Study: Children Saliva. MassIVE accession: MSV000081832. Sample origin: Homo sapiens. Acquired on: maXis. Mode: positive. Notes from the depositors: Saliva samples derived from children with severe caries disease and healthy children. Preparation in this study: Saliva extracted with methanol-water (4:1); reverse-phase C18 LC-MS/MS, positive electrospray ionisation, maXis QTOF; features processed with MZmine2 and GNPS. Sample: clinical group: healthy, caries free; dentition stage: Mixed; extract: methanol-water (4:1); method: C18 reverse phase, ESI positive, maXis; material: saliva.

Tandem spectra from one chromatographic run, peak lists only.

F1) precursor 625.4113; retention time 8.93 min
  peak_mz:335.218 | abundance:999
  peak_mz:625.416 | abundance:965
  peak_mz:622.024 | abundance:667
  peak_mz:623.383 | abundance:328
  peak_mz:385.223 | abundance:177
  peak_mz:345.165 | abundance:146
  peak_mz:225.931 | abundance:143
  peak_mz:211.127 | abundance:138
  peak_mz:195.132 | abundance:128
  peak_mz:115.077 | abundance:119
  peak_mz:155.143 | abundance:112
  peak_mz:399.129 | abundance:110
  peak_mz:348.246 | abundance:109
  peak_mz:101.072 | abundance:108

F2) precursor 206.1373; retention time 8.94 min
  peak_mz:206.136 | abundance:999
  peak_mz:102.061 | abundance:195
  peak_mz:149.059 | abundance:191
  peak_mz:189.110 | abundance:181
  peak_mz:162.135 | abundance:161
  peak_mz:188.124 | abundance:55

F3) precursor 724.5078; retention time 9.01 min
  peak_mz:724.509 | abundance:999
  peak_mz:679.445 | abundance:933
  peak_mz:439.198 | abundance:573
  peak_mz:680.441 | abundance:465
  peak_mz:623.388 | abundance:424
  peak_mz:493.251 | abundance:344
  peak_mz:662.441 | abundance:332
  peak_mz:624.404 | abundance:323
  peak_mz:607.404 | abundance:321
  peak_mz:191.129 | abundance:300
  peak_mz:197.128 | abundance:293
  peak_mz:495.253 | abundance:289
  peak_mz:383.131 | abundance:273
  peak_mz:191.215 | abundance:263

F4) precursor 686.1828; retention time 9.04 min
  peak_mz:355.068 | abundance:999
  peak_mz:371.100 | abundance:936
  peak_mz:356.073 | abundance:776
  peak_mz:281.051 | abundance:759
  peak_mz:223.066 | abundance:695
  peak_mz:372.102 | abundance:608
  peak_mz:686.176 | abundance:592
  peak_mz:299.059 | abundance:540
  peak_mz:683.425 | abundance:335
  peak_mz:283.049 | abundance:302
  peak_mz:373.087 | abundance:298
  peak_mz:207.024 | abundance:225
  peak_mz:233.182 | abundance:201
  peak_mz:297.077 | abundance:195

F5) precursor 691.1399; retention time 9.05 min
  peak_mz:691.143 | abundance:999
  peak_mz:232.166 | abundance:148
  peak_mz:117.094 | abundance:125
  peak_mz:283.050 | abundance:119
  peak_mz:299.067 | abundance:117
  peak_mz:101.061 | abundance:116
  peak_mz:137.108 | abundance:109
  peak_mz:356.071 | abundance:103
  peak_mz:281.054 | abundance:102
  peak_mz:689.163 | abundance:98
  peak_mz:379.236 | abundance:92
  peak_mz:301.054 | abundance:81
  peak_mz:173.119 | abundance:79
  peak_mz:186.125 | abundance:79

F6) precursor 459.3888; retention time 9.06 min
  peak_mz:273.194 | abundance:999
  peak_mz:241.214 | abundance:643
  peak_mz:93.067 | abundance:617
  peak_mz:439.394 | abundance:573
  peak_mz:457.399 | abundance:573
  peak_mz:457.448 | abundance:547
  peak_mz:282.241 | abundance:516
  peak_mz:438.426 | abundance:465
  peak_mz:457.522 | abundance:401
  peak_mz:442.375 | abundance:388
  peak_mz:301.291 | abundance:363
  peak_mz:359.389 | abundance:356
  peak_mz:373.284 | abundance:356
  peak_mz:109.100 | abundance:350

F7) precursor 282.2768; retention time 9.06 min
  peak_mz:239.121 | abundance:999
  peak_mz:124.038 | abundance:917
  peak_mz:239.258 | abundance:774
  peak_mz:169.072 | abundance:693
  peak_mz:240.274 | abundance:675
  peak_mz:222.974 | abundance:666
  peak_mz:239.150 | abundance:657
  peak_mz:263.246 | abundance:657
  peak_mz:259.902 | abundance:639
  peak_mz:266.273 | abundance:531
  peak_mz:210.125 | abundance:513
  peak_mz:99.044 | abundance:450

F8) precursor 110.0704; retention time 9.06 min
  peak_mz:110.073 | abundance:999
  peak_mz:109.076 | abundance:452
  peak_mz:109.102 | abundance:208
  peak_mz:110.381 | abundance:110
  peak_mz:110.523 | abundance:76
  peak_mz:110.311 | abundance:55

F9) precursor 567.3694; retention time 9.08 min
  peak_mz:567.368 | abundance:999
  peak_mz:565.563 | abundance:575
  peak_mz:310.311 | abundance:424
  peak_mz:282.278 | abundance:299
  peak_mz:309.325 | abundance:237
  peak_mz:299.306 | abundance:187
  peak_mz:311.309 | abundance:112
  peak_mz:564.541 | abundance:93
  peak_mz:255.211 | abundance:92
  peak_mz:99.077 | abundance:91
  peak_mz:317.206 | abundance:90
  peak_mz:334.311 | abundance:90
  peak_mz:564.411 | abundance:88
  peak_mz:283.276 | abundance:84

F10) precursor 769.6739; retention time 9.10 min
  peak_mz:769.675 | abundance:999
  peak_mz:179.000 | abundance:206
  peak_mz:164.988 | abundance:119
  peak_mz:229.001 | abundance:94
  peak_mz:180.992 | abundance:88
  peak_mz:766.809 | abundance:70
  peak_mz:627.864 | abundance:64
  peak_mz:197.013 | abundance:60
  peak_mz:605.497 | abundance:59
  peak_mz:194.995 | abundance:54
  peak_mz:263.095 | abundance:53
  peak_mz:275.190 | abundance:53
  peak_mz:175.128 | abundance:49
  peak_mz:212.990 | abundance:48

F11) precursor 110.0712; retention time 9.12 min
  peak_mz:110.070 | abundance:999
  peak_mz:97.513 | abundance:147

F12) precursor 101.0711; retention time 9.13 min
  peak_mz:101.070 | abundance:999
  peak_mz:101.087 | abundance:154

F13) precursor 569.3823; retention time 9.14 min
  peak_mz:569.383 | abundance:999
  peak_mz:566.564 | abundance:130
  peak_mz:567.412 | abundance:125
  peak_mz:340.147 | abundance:70
  peak_mz:282.289 | abundance:63
  peak_mz:298.310 | abundance:53
  peak_mz:435.434 | abundance:51
  peak_mz:401.178 | abundance:51
  peak_mz:313.185 | abundance:50
  peak_mz:209.188 | abundance:48
  peak_mz:531.362 | abundance:48
  peak_mz:327.330 | abundance:46
  peak_mz:311.315 | abundance:43
  peak_mz:331.966 | abundance:39

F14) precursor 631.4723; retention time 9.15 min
  peak_mz:101.071 | abundance:999
  peak_mz:282.193 | abundance:88
  peak_mz:628.768 | abundance:80
  peak_mz:103.077 | abundance:80
  peak_mz:363.174 | abundance:75
  peak_mz:100.118 | abundance:66
  peak_mz:556.497 | abundance:66
  peak_mz:494.448 | abundance:64
  peak_mz:363.217 | abundance:62
  peak_mz:176.135 | abundance:61
  peak_mz:629.611 | abundance:60
  peak_mz:98.083 | abundance:58
  peak_mz:242.153 | abundance:58
  peak_mz:308.116 | abundance:52

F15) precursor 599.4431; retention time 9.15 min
  peak_mz:531.406 | abundance:999
  peak_mz:532.408 | abundance:918
  peak_mz:241.218 | abundance:831
  peak_mz:503.424 | abundance:737
  peak_mz:469.277 | abundance:662
  peak_mz:178.998 | abundance:656
  peak_mz:527.374 | abundance:599
  peak_mz:228.996 | abundance:587
  peak_mz:197.016 | abundance:581
  peak_mz:207.028 | abundance:574
  peak_mz:99.080 | abundance:568
  peak_mz:321.317 | abundance:562
  peak_mz:345.157 | abundance:518
  peak_mz:544.383 | abundance:518

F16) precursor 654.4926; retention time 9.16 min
  peak_mz:531.412 | abundance:999
  peak_mz:124.085 | abundance:974
  peak_mz:532.410 | abundance:625
  peak_mz:123.011 | abundance:466
  peak_mz:553.391 | abundance:420
  peak_mz:175.137 | abundance:390
  peak_mz:281.213 | abundance:378
  peak_mz:131.078 | abundance:348
  peak_mz:242.149 | abundance:340
  peak_mz:283.166 | abundance:336
  peak_mz:431.088 | abundance:336
  peak_mz:421.127 | abundance:273
  peak_mz:339.285 | abundance:269
  peak_mz:633.422 | abundance:269

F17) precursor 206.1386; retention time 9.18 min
  peak_mz:206.136 | abundance:999
  peak_mz:111.120 | abundance:290
  peak_mz:188.121 | abundance:276
  peak_mz:93.068 | abundance:144
  peak_mz:177.093 | abundance:96
  peak_mz:165.945 | abundance:61

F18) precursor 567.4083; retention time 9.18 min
  peak_mz:567.403 | abundance:999
  peak_mz:565.563 | abundance:703
  peak_mz:282.281 | abundance:532
  peak_mz:310.311 | abundance:506
  peak_mz:309.338 | abundance:307
  peak_mz:327.198 | abundance:211
  peak_mz:281.288 | abundance:203
  peak_mz:311.307 | abundance:194
  peak_mz:330.156 | abundance:170
  peak_mz:123.120 | abundance:152
  peak_mz:565.473 | abundance:142
  peak_mz:283.286 | abundance:138
  peak_mz:533.479 | abundance:133
  peak_mz:547.493 | abundance:130

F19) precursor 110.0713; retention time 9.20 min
  peak_mz:110.069 | abundance:999
  peak_mz:90.505 | abundance:237

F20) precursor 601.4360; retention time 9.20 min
  peak_mz:583.427 | abundance:999
  peak_mz:471.308 | abundance:549
  peak_mz:527.362 | abundance:443
  peak_mz:179.002 | abundance:397
  peak_mz:528.371 | abundance:357
  peak_mz:584.422 | abundance:357
  peak_mz:401.218 | abundance:347
  peak_mz:581.414 | abundance:342
  peak_mz:584.456 | abundance:246
  peak_mz:228.997 | abundance:241
  peak_mz:525.344 | abundance:238
  peak_mz:472.304 | abundance:236
  peak_mz:197.015 | abundance:226
  peak_mz:345.152 | abundance:211

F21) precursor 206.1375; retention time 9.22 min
  peak_mz:206.137 | abundance:999
  peak_mz:102.055 | abundance:145
  peak_mz:189.113 | abundance:123
  peak_mz:163.961 | abundance:116
  peak_mz:188.124 | abundance:103
  peak_mz:163.087 | abundance:97
  peak_mz:165.107 | abundance:91

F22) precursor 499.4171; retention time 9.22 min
  peak_mz:499.415 | abundance:999
  peak_mz:475.390 | abundance:340
  peak_mz:439.342 | abundance:322
  peak_mz:476.389 | abundance:303
  peak_mz:120.992 | abundance:274
  peak_mz:373.301 | abundance:260
  peak_mz:463.500 | abundance:257
  peak_mz:241.200 | abundance:228
  peak_mz:111.116 | abundance:217
  peak_mz:147.028 | abundance:211
  peak_mz:407.364 | abundance:185
  peak_mz:429.161 | abundance:183
  peak_mz:291.207 | abundance:180
  peak_mz:289.183 | abundance:168

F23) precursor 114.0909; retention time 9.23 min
  peak_mz:114.091 | abundance:999
  peak_mz:114.505 | abundance:48
  peak_mz:114.270 | abundance:31

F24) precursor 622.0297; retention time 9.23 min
  peak_mz:622.031 | abundance:999
  peak_mz:475.990 | abundance:131
  peak_mz:259.139 | abundance:120
  peak_mz:80.951 | abundance:94
  peak_mz:244.160 | abundance:93
  peak_mz:393.969 | abundance:91
  peak_mz:396.951 | abundance:88
  peak_mz:265.954 | abundance:71
  peak_mz:182.130 | abundance:68
  peak_mz:274.919 | abundance:65
  peak_mz:373.957 | abundance:65
  peak_mz:391.982 | abundance:64
  peak_mz:619.992 | abundance:64
  peak_mz:477.988 | abundance:61

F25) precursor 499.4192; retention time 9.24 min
  peak_mz:497.404 | abundance:999
  peak_mz:111.105 | abundance:791
  peak_mz:313.220 | abundance:756
  peak_mz:120.994 | abundance:705
  peak_mz:496.464 | abundance:699
  peak_mz:97.100 | abundance:653
  peak_mz:217.194 | abundance:589
  peak_mz:151.151 | abundance:583
  peak_mz:481.440 | abundance:583
  peak_mz:246.119 | abundance:560
  peak_mz:141.130 | abundance:555
  peak_mz:139.168 | abundance:543
  peak_mz:291.230 | abundance:543
  peak_mz:282.081 | abundance:520

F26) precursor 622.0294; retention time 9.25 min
  peak_mz:622.035 | abundance:999
  peak_mz:164.955 | abundance:69
  peak_mz:273.201 | abundance:67
  peak_mz:101.071 | abundance:64
  peak_mz:228.911 | abundance:59
  peak_mz:539.991 | abundance:54
  peak_mz:520.000 | abundance:48
  peak_mz:454.246 | abundance:46
  peak_mz:290.921 | abundance:45
  peak_mz:289.947 | abundance:45
  peak_mz:393.318 | abundance:43
  peak_mz:563.780 | abundance:43
  peak_mz:227.063 | abundance:42
  peak_mz:439.365 | abundance:40

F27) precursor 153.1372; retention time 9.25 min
  peak_mz:153.138 | abundance:999
  peak_mz:126.069 | abundance:133
  peak_mz:128.142 | abundance:117
  peak_mz:111.053 | abundance:100
  peak_mz:127.034 | abundance:36

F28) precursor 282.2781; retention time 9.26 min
  peak_mz:282.275 | abundance:999
  peak_mz:125.129 | abundance:242
  peak_mz:221.221 | abundance:194
  peak_mz:95.087 | abundance:169
  peak_mz:280.265 | abundance:151
  peak_mz:224.209 | abundance:121
  peak_mz:241.165 | abundance:60

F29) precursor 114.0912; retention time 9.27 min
  peak_mz:114.092 | abundance:999
  peak_mz:113.106 | abundance:205
  peak_mz:113.069 | abundance:136
  peak_mz:114.268 | abundance:27

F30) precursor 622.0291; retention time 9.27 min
  peak_mz:622.028 | abundance:999
  peak_mz:393.988 | abundance:139
  peak_mz:413.969 | abundance:110
  peak_mz:155.181 | abundance:93
  peak_mz:393.960 | abundance:89
  peak_mz:174.119 | abundance:85
  peak_mz:557.552 | abundance:85
  peak_mz:561.368 | abundance:84
  peak_mz:558.014 | abundance:82
  peak_mz:605.550 | abundance:82
  peak_mz:437.159 | abundance:80
  peak_mz:127.106 | abundance:77
  peak_mz:124.125 | abundance:74
  peak_mz:401.139 | abundance:74

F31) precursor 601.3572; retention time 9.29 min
  peak_mz:601.352 | abundance:999
  peak_mz:179.000 | abundance:124
  peak_mz:164.985 | abundance:79
  peak_mz:194.995 | abundance:66
  peak_mz:298.183 | abundance:59
  peak_mz:333.145 | abundance:47
  peak_mz:213.001 | abundance:43
  peak_mz:117.090 | abundance:41
  peak_mz:142.161 | abundance:39
  peak_mz:180.974 | abundance:39
  peak_mz:341.335 | abundance:39
  peak_mz:599.553 | abundance:38
  peak_mz:235.064 | abundance:37
  peak_mz:599.484 | abundance:34

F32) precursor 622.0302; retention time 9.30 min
  peak_mz:622.026 | abundance:999
  peak_mz:607.386 | abundance:130
  peak_mz:540.006 | abundance:124
  peak_mz:414.980 | abundance:101
  peak_mz:336.926 | abundance:96
  peak_mz:309.952 | abundance:94
  peak_mz:393.996 | abundance:92
  peak_mz:329.965 | abundance:85
  peak_mz:313.192 | abundance:80
  peak_mz:291.947 | abundance:78
  peak_mz:331.949 | abundance:78
  peak_mz:619.289 | abundance:78
  peak_mz:455.328 | abundance:74
  peak_mz:286.936 | abundance:73

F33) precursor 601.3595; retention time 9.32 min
  peak_mz:601.354 | abundance:999
  peak_mz:598.471 | abundance:120
  peak_mz:599.487 | abundance:119
  peak_mz:206.122 | abundance:105
  peak_mz:467.316 | abundance:101
  peak_mz:321.257 | abundance:94
  peak_mz:164.981 | abundance:92
  peak_mz:214.983 | abundance:90
  peak_mz:165.975 | abundance:88
  peak_mz:267.083 | abundance:84
  peak_mz:366.331 | abundance:78
  peak_mz:581.481 | abundance:76
  peak_mz:230.011 | abundance:75
  peak_mz:530.481 | abundance:71

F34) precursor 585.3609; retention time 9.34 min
  peak_mz:585.360 | abundance:999
  peak_mz:313.182 | abundance:319
  peak_mz:345.152 | abundance:223
  peak_mz:314.183 | abundance:61
  peak_mz:312.170 | abundance:58
  peak_mz:346.160 | abundance:46
  peak_mz:583.445 | abundance:29
  peak_mz:471.306 | abundance:26
  peak_mz:347.143 | abundance:22
  peak_mz:296.179 | abundance:18
  peak_mz:211.110 | abundance:17
  peak_mz:582.454 | abundance:16
  peak_mz:123.002 | abundance:15
  peak_mz:315.187 | abundance:15

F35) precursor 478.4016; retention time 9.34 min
  peak_mz:82.990 | abundance:999
  peak_mz:419.364 | abundance:466
  peak_mz:251.174 | abundance:160
  peak_mz:461.475 | abundance:102
  peak_mz:81.070 | abundance:93
  peak_mz:151.145 | abundance:89
  peak_mz:97.099 | abundance:80
  peak_mz:476.341 | abundance:79
  peak_mz:247.236 | abundance:76
  peak_mz:420.389 | abundance:75
  peak_mz:111.108 | abundance:73
  peak_mz:179.200 | abundance:71
  peak_mz:292.201 | abundance:69
  peak_mz:441.342 | abundance:69

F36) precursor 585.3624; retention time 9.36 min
  peak_mz:585.363 | abundance:999
  peak_mz:345.153 | abundance:254
  peak_mz:313.182 | abundance:175
  peak_mz:312.174 | abundance:61
  peak_mz:346.162 | abundance:55
  peak_mz:314.181 | abundance:41
  peak_mz:263.199 | abundance:34
  peak_mz:582.470 | abundance:28
  peak_mz:270.934 | abundance:28
  peak_mz:347.159 | abundance:27
  peak_mz:386.177 | abundance:27
  peak_mz:183.132 | abundance:22
  peak_mz:514.473 | abundance:22
  peak_mz:401.272 | abundance:21

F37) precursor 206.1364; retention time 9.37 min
  peak_mz:206.135 | abundance:999
  peak_mz:189.083 | abundance:233
  peak_mz:165.104 | abundance:194
  peak_mz:124.086 | abundance:178
  peak_mz:102.071 | abundance:165
  peak_mz:149.054 | abundance:145
  peak_mz:160.082 | abundance:121

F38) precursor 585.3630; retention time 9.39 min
  peak_mz:474.309 | abundance:999
  peak_mz:362.189 | abundance:774
  peak_mz:313.186 | abundance:750
  peak_mz:345.155 | abundance:498
  peak_mz:530.380 | abundance:380
  peak_mz:343.305 | abundance:325
  peak_mz:416.055 | abundance:316
  peak_mz:531.402 | abundance:313
  peak_mz:475.336 | abundance:307
  peak_mz:418.244 | abundance:291
  peak_mz:165.166 | abundance:289
  peak_mz:179.191 | abundance:246
  peak_mz:557.332 | abundance:234
  peak_mz:127.150 | abundance:222

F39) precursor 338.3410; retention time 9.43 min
  peak_mz:338.344 | abundance:999
  peak_mz:321.317 | abundance:305
  peak_mz:296.146 | abundance:128
  peak_mz:111.084 | abundance:109
  peak_mz:296.326 | abundance:107
  peak_mz:177.160 | abundance:100
  peak_mz:283.281 | abundance:94
  peak_mz:107.084 | abundance:87
  peak_mz:139.138 | abundance:84
  peak_mz:195.168 | abundance:78
  peak_mz:156.143 | abundance:77
  peak_mz:227.223 | abundance:71
  peak_mz:100.080 | abundance:69
  peak_mz:320.262 | abundance:68

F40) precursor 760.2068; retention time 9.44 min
  peak_mz:355.070 | abundance:999
  peak_mz:281.049 | abundance:519
  peak_mz:223.061 | abundance:450
  peak_mz:760.201 | abundance:412
  peak_mz:299.060 | abundance:395
  peak_mz:371.100 | abundance:385
  peak_mz:356.073 | abundance:337
  peak_mz:225.045 | abundance:316
  peak_mz:285.009 | abundance:310
  peak_mz:297.086 | abundance:302
  peak_mz:429.091 | abundance:298
  peak_mz:267.003 | abundance:291
  peak_mz:357.072 | abundance:262
  peak_mz:372.102 | abundance:252

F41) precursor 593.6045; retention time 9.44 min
  peak_mz:310.312 | abundance:999
  peak_mz:311.314 | abundance:999
  peak_mz:590.479 | abundance:780
  peak_mz:309.328 | abundance:622
  peak_mz:327.334 | abundance:617
  peak_mz:238.964 | abundance:505
  peak_mz:563.853 | abundance:469
  peak_mz:91.053 | abundance:459
  peak_mz:209.073 | abundance:418
  peak_mz:163.068 | abundance:392
  peak_mz:241.098 | abundance:372
  peak_mz:371.106 | abundance:372
  peak_mz:328.343 | abundance:367
  peak_mz:493.395 | abundance:352

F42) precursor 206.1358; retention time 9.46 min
  peak_mz:206.139 | abundance:999
  peak_mz:135.119 | abundance:254
  peak_mz:164.078 | abundance:186
  peak_mz:123.157 | abundance:150
  peak_mz:102.051 | abundance:129
  peak_mz:124.089 | abundance:127
  peak_mz:181.973 | abundance:127
  peak_mz:166.093 | abundance:44
  peak_mz:125.073 | abundance:34

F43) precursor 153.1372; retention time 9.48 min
  peak_mz:153.138 | abundance:999
  peak_mz:152.111 | abundance:275
  peak_mz:153.102 | abundance:234
  peak_mz:152.080 | abundance:129

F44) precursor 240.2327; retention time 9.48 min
  peak_mz:240.236 | abundance:999
  peak_mz:223.217 | abundance:201
  peak_mz:139.139 | abundance:133

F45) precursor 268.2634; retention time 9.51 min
  peak_mz:268.260 | abundance:999
  peak_mz:226.246 | abundance:71
  peak_mz:213.090 | abundance:61
  peak_mz:195.137 | abundance:46

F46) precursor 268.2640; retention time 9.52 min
  peak_mz:226.249 | abundance:999
  peak_mz:139.150 | abundance:856

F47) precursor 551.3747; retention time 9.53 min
  peak_mz:551.375 | abundance:999
  peak_mz:548.447 | abundance:126
  peak_mz:355.062 | abundance:116
  peak_mz:287.271 | abundance:109
  peak_mz:264.090 | abundance:98
  peak_mz:296.293 | abundance:94
  peak_mz:213.237 | abundance:63
  peak_mz:473.431 | abundance:62

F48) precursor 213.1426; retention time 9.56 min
  peak_mz:213.143 | abundance:999
  peak_mz:153.166 | abundance:243
  peak_mz:199.087 | abundance:196

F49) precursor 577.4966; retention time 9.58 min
  peak_mz:517.466 | abundance:999
  peak_mz:577.493 | abundance:776
  peak_mz:575.389 | abundance:237
  peak_mz:380.348 | abundance:197
  peak_mz:502.444 | abundance:172
  peak_mz:575.492 | abundance:162
  peak_mz:517.417 | abundance:151
  peak_mz:461.465 | abundance:130
  peak_mz:446.388 | abundance:127
  peak_mz:575.537 | abundance:119
  peak_mz:123.088 | abundance:112
  peak_mz:432.421 | abundance:104
  peak_mz:447.390 | abundance:103
  peak_mz:376.958 | abundance:98

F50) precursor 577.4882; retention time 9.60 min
  peak_mz:517.470 | abundance:999
  peak_mz:577.490 | abundance:810
  peak_mz:155.145 | abundance:377
  peak_mz:518.473 | abundance:344
  peak_mz:252.981 | abundance:271
  peak_mz:101.093 | abundance:258
  peak_mz:138.130 | abundance:258
  peak_mz:461.415 | abundance:238
  peak_mz:518.372 | abundance:205
  peak_mz:575.536 | abundance:185
  peak_mz:532.408 | abundance:182
  peak_mz:575.485 | abundance:182
  peak_mz:310.304 | abundance:169
  peak_mz:574.520 | abundance:162

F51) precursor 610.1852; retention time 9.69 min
  peak_mz:610.184 | abundance:999
  peak_mz:355.073 | abundance:958
  peak_mz:221.083 | abundance:561
  peak_mz:299.061 | abundance:558
  peak_mz:357.071 | abundance:515
  peak_mz:266.999 | abundance:344
  peak_mz:265.022 | abundance:332
  peak_mz:239.097 | abundance:300
  peak_mz:400.980 | abundance:255
  peak_mz:358.073 | abundance:253
  peak_mz:401.979 | abundance:248
  peak_mz:356.063 | abundance:237
  peak_mz:371.203 | abundance:213
  peak_mz:593.355 | abundance:206

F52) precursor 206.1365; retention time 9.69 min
  peak_mz:206.140 | abundance:999
  peak_mz:188.136 | abundance:419
  peak_mz:165.078 | abundance:285
  peak_mz:102.058 | abundance:236
  peak_mz:161.079 | abundance:200

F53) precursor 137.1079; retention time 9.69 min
  peak_mz:137.121 | abundance:999
  peak_mz:136.083 | abundance:862
  peak_mz:137.067 | abundance:536
  peak_mz:137.104 | abundance:347
  peak_mz:136.979 | abundance:305

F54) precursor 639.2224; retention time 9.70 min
  peak_mz:639.222 | abundance:999
  peak_mz:636.513 | abundance:601
  peak_mz:637.609 | abundance:293
  peak_mz:637.480 | abundance:278
  peak_mz:594.168 | abundance:219

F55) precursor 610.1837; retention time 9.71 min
  peak_mz:610.186 | abundance:999
  peak_mz:355.067 | abundance:914
  peak_mz:356.070 | abundance:217
  peak_mz:239.105 | abundance:160
  peak_mz:400.988 | abundance:132
  peak_mz:225.038 | abundance:124
  peak_mz:357.062 | abundance:124
  peak_mz:223.086 | abundance:118
  peak_mz:221.087 | abundance:101
  peak_mz:281.042 | abundance:98
  peak_mz:326.955 | abundance:92
  peak_mz:223.062 | abundance:89
  peak_mz:240.095 | abundance:89
  peak_mz:285.007 | abundance:87

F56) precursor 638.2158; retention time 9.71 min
  peak_mz:638.217 | abundance:999
  peak_mz:297.277 | abundance:118
  peak_mz:138.152 | abundance:93
  peak_mz:635.445 | abundance:91
  peak_mz:195.099 | abundance:73
  peak_mz:620.562 | abundance:57
  peak_mz:636.139 | abundance:52

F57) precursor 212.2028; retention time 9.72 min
  peak_mz:212.202 | abundance:999
  peak_mz:198.108 | abundance:275
  peak_mz:111.036 | abundance:263
  peak_mz:145.026 | abundance:263

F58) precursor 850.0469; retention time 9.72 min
  peak_mz:808.003 | abundance:999
  peak_mz:847.230 | abundance:545
  peak_mz:733.657 | abundance:261
  peak_mz:850.049 | abundance:261
  peak_mz:239.123 | abundance:253
  peak_mz:227.923 | abundance:225
  peak_mz:846.814 | abundance:203
  peak_mz:433.228 | abundance:189
  peak_mz:737.512 | abundance:178
  peak_mz:846.898 | abundance:173
  peak_mz:809.991 | abundance:170
  peak_mz:828.216 | abundance:167
  peak_mz:389.244 | abundance:156
  peak_mz:612.907 | abundance:156

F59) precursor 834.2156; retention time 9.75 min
  peak_mz:371.100 | abundance:999
  peak_mz:355.073 | abundance:859
  peak_mz:832.198 | abundance:465
  peak_mz:832.242 | abundance:427
  peak_mz:281.048 | abundance:421
  peak_mz:299.066 | abundance:297
  peak_mz:279.203 | abundance:281
  peak_mz:832.645 | abundance:264
  peak_mz:803.514 | abundance:259
  peak_mz:823.539 | abundance:253
  peak_mz:759.829 | abundance:245
  peak_mz:159.138 | abundance:231
  peak_mz:575.175 | abundance:231
  peak_mz:372.110 | abundance:223

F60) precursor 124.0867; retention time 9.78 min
  peak_mz:124.086 | abundance:999
  peak_mz:105.954 | abundance:20
